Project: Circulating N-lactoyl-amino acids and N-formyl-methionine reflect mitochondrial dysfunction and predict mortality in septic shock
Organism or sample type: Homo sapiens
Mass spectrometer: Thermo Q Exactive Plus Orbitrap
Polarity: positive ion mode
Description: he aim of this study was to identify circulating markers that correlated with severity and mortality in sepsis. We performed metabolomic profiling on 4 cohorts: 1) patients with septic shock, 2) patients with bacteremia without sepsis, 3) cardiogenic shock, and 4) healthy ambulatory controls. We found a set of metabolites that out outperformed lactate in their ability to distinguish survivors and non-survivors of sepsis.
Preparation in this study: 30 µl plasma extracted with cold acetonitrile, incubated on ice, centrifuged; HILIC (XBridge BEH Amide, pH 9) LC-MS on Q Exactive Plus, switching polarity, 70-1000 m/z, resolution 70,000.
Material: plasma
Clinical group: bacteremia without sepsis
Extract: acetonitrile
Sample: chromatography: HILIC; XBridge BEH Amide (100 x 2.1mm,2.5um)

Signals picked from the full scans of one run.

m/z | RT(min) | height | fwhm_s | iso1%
171.088 | 2.70 | 6.8e4 | 14 | -
161.032 | 2.70 | 4.5e4 | 11 | -
167.093 | 2.72 | 6.0e5 | 10 | 9
267.077 | 2.72 | 1.2e5 | 13 | 12
470.288 | 2.72 | 4.5e4 | 38 | 23
283.051 | 2.72 | 4.1e4 | 11 | -
154.086 | 2.74 | 1.2e5 | 14 | -
144.927 | 2.74 | 9.6e4 | 21 | -
136.076 | 2.74 | 6.2e4 | 11 | -
128.954 | 2.76 | 2.0e5 | 34 | -
245.095 | 2.76 | 8.7e4 | 10 | -
85.028 | 2.76 | 8.4e4 | 9 | -
204.134 | 2.78 | 3.0e5 | 11 | 8
142.061 | 2.78 | 2.4e5 | 11 | -
199.108 | 2.78 | 1.7e5 | 16 | 10
168.063 | 2.78 | 1.3e5 | 9 | -
101.107 | 2.78 | 1.2e5 | 13 | -
212.103 | 2.78 | 6.4e4 | 13 | -
123.941 | 2.78 | 4.9e4 | 26 | -
84.081 | 2.78 | 4.3e4 | 16 | -
158.081 | 2.78 | 3.8e4 | 18 | -
128.082 | 2.80 | 1.1e6 | 10 | 5
107.967 | 2.80 | 1.6e5 | 37 | -
129.102 | 2.80 | 1.6e5 | 11 | -
467.142 | 2.80 | 6.9e4 | 15 | 30
153.058 | 2.80 | 4.3e4 | 11 | -
535.320 | 2.80 | 3.7e4 | 30 | -
235.119 | 2.82 | 1.3e5 | 13 | -
198.062 | 2.84 | 2.1e5 | 11 | 8
300.217 | 2.84 | 1.7e5 | 21 | 17
236.126 | 2.84 | 1.5e5 | 20 | 13
358.259 | 2.84 | 1.3e5 | 33 | 21
167.074 | 2.84 | 1.2e5 | 10 | -
154.097 | 2.84 | 1.1e5 | 13 | -
85.028 | 2.84 | 9.8e4 | 10 | -
137.046 | 2.84 | 8.3e4 | 13 | -
234.085 | 2.84 | 8.1e4 | 13 | -
189.056 | 2.84 | 7.5e4 | 11 | -
212.107 | 2.84 | 6.7e4 | 10 | -
290.230 | 2.84 | 5.6e4 | 18 | -
249.121 | 2.84 | 4.5e4 | 24 | -
176.035 | 2.86 | 4.7e5 | 10 | 4
192.009 | 2.86 | 3.1e5 | 10 | -
132.987 | 2.86 | 2.6e5 | 11 | -
135.997 | 2.86 | 1.7e5 | 11 | -
313.219 | 2.86 | 1.1e5 | 33 | -
183.074 | 2.86 | 4.3e4 | 10 | -
154.053 | 2.88 | 5.7e5 | 10 | 5
140.082 | 2.88 | 3.1e5 | 13 | -
285.071 | 2.88 | 7.4e4 | 20 | -
309.007 | 2.88 | 5.0e4 | 18 | -
450.321 | 2.90 | 8.3e5 | 33 | 30
432.311 | 2.90 | 6.3e5 | 23 | 30
512.335 | 2.90 | 5.9e5 | 28 | 27
472.303 | 2.90 | 5.0e5 | 21 | 28
214.144 | 2.90 | 4.8e5 | 19 | 12
414.300 | 2.90 | 4.4e5 | 19 | 27
224.029 | 2.90 | 3.9e5 | 19 | 9
154.123 | 2.90 | 3.1e5 | 18 | 10
208.094 | 2.90 | 1.6e5 | 23 | -
271.165 | 2.90 | 1.5e5 | 29 | 15
534.316 | 2.90 | 1.4e5 | 32 | -
494.285 | 2.90 | 1.1e5 | 24 | 35
360.274 | 2.90 | 9.0e4 | 14 | -
467.348 | 2.90 | 8.7e4 | 32 | 33
488.277 | 2.90 | 8.0e4 | 33 | 35
240.003 | 2.90 | 7.5e4 | 18 | -
288.088 | 2.90 | 6.4e4 | 20 | -
479.229 | 2.90 | 6.4e4 | 21 | -
311.175 | 2.90 | 6.0e4 | 13 | -
105.066 | 2.90 | 5.7e4 | 10 | -
272.197 | 2.90 | 5.0e4 | 20 | -
87.055 | 2.90 | 4.3e4 | 48 | -
228.084 | 2.90 | 4.1e4 | 18 | -
356.168 | 2.90 | 3.8e4 | 11 | -
293.147 | 2.93 | 1.3e5 | 24 | 13
139.048 | 2.93 | 1.2e5 | 9 | -
260.059 | 2.93 | 1.1e5 | 25 | -
143.082 | 2.93 | 8.4e4 | 15 | -
310.085 | 2.93 | 7.5e4 | 23 | -
245.186 | 2.93 | 7.5e4 | 21 | -
572.289 | 2.93 | 5.7e4 | 33 | -
155.070 | 2.93 | 4.0e4 | 24 | -
100.039 | 2.95 | 8.1e4 | 13 | -
188.054 | 2.95 | 4.9e4 | 11 | -
281.107 | 2.95 | 4.1e4 | 10 | -
215.070 | 2.97 | 1.0e5 | 9 | -
173.078 | 2.99 | 2.5e5 | 11 | 6
166.072 | 2.99 | 2.2e5 | 11 | -
135.092 | 2.99 | 4.6e4 | 13 | -
305.086 | 3.01 | 1.1e6 | 10 | 11
151.062 | 3.01 | 1.1e6 | 11 | 6
308.085 | 3.01 | 6.4e5 | 11 | 10
283.104 | 3.01 | 4.9e5 | 11 | 11
154.061 | 3.01 | 4.3e5 | 11 | 6
321.060 | 3.01 | 3.7e5 | 11 | 12
286.104 | 3.01 | 3.3e5 | 11 | 10
324.059 | 3.01 | 3.1e5 | 11 | 13
185.092 | 3.01 | 2.2e5 | 11 | -
359.124 | 3.01 | 1.7e5 | 23 | 16
